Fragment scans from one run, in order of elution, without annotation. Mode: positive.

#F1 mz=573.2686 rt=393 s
113.021 4
121.067 4
123.044 5
175.116 4
179.070 5
214.992 4
355.264 4
439.247 100
440.252 31
441.253 4
485.322 15
486.320 5
529.279 5
570.313 9
570.810 15
571.311 7
571.353 8
573.273 20

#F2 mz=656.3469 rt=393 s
76.019 5
120.012 5
148.043 100
149.046 11
150.038 6
171.121 5
176.041 12
194.051 13
208.096 5
213.164 5
255.179 5
309.262 5
319.250 11
327.270 5
337.255 33
338.258 9
355.265 16
356.267 10

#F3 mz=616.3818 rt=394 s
120.081 38
150.129 13
166.087 51
173.132 13
226.107 100
227.106 21
369.267 18
393.972 19
413.268 41
415.973 22
477.986 38
483.306 17
485.323 94
486.337 16
540.006 52
558.028 27
614.370 19
616.381 90

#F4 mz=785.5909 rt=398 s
85.063 10
159.120 23
161.134 11
173.135 14
313.224 7
319.249 8
323.279 9
337.257 11
338.261 8
341.287 100
342.290 26
355.265 86
356.269 33
359.297 95
360.299 22
373.277 31
374.278 11
377.308 25

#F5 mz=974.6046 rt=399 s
76.021 12
120.068 13
148.044 100
176.041 86
182.084 17
194.051 22
319.245 22
337.255 64
338.260 16
355.268 69
356.270 21
373.277 17
391.287 12
456.316 13
530.299 15
536.338 14
548.307 52
549.307 13

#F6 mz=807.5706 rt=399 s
105.070 4
169.106 4
211.103 4
329.097 4
337.265 6
338.260 7
355.223 5
355.269 8
357.267 6
369.152 4
369.280 5
374.282 6
393.258 4
399.290 4
715.401 6
804.425 5
805.424 5
807.570 100

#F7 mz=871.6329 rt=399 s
159.117 14
319.244 12
337.255 40
338.257 8
355.267 100
356.270 22
373.276 41
374.277 11
391.285 7
427.323 12
429.301 30
430.301 7
445.336 21
446.337 8
447.314 7
463.341 13
464.349 6
837.598 7

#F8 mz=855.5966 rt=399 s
159.119 8
161.135 10
309.254 8
319.244 14
337.254 42
338.258 10
355.268 100
356.270 20
373.276 26
374.280 9
411.292 24
429.302 37
430.307 16
447.313 18
448.314 12
819.585 9
837.585 9
855.596 36

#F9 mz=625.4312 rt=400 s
145.088 14
319.242 4
337.254 17
338.258 4
355.266 9
393.973 6
413.981 4
427.324 13
445.333 17
446.334 4
455.986 4
463.346 9
475.995 4
477.991 9
540.005 13
558.015 6
622.029 100
623.034 22

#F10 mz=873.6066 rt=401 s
159.118 13
319.246 6
337.255 45
338.259 12
355.266 100
356.269 20
373.275 45
374.283 11
391.285 6
427.323 8
429.301 40
430.307 10
445.330 10
447.311 17
801.571 9
819.574 7
820.573 7
855.605 9

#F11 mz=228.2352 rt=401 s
79.050 6
82.073 5
83.082 6
88.074 44
89.075 7
90.977 5
95.086 7
97.063 8
102.090 22
116.109 11
118.112 6
130.120 5
139.107 7
151.143 6
184.201 6
208.167 6
212.241 6
228.235 100

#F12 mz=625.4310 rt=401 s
145.087 7
161.134 3
337.254 5
338.257 3
355.264 4
413.980 3
415.976 4
427.323 3
445.331 5
455.993 5
457.985 3
463.341 3
475.993 6
477.992 9
540.009 13
558.016 4
622.028 100
623.032 27

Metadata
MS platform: maXis
Material: synthetic conjugated bile acid mixture (bile acids CA, CDCA, DCA, HDCA, UDCA, muricholic acids with amino acids)
Method: maXis Q-ToF LC-MS/MS
Run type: standard
Project: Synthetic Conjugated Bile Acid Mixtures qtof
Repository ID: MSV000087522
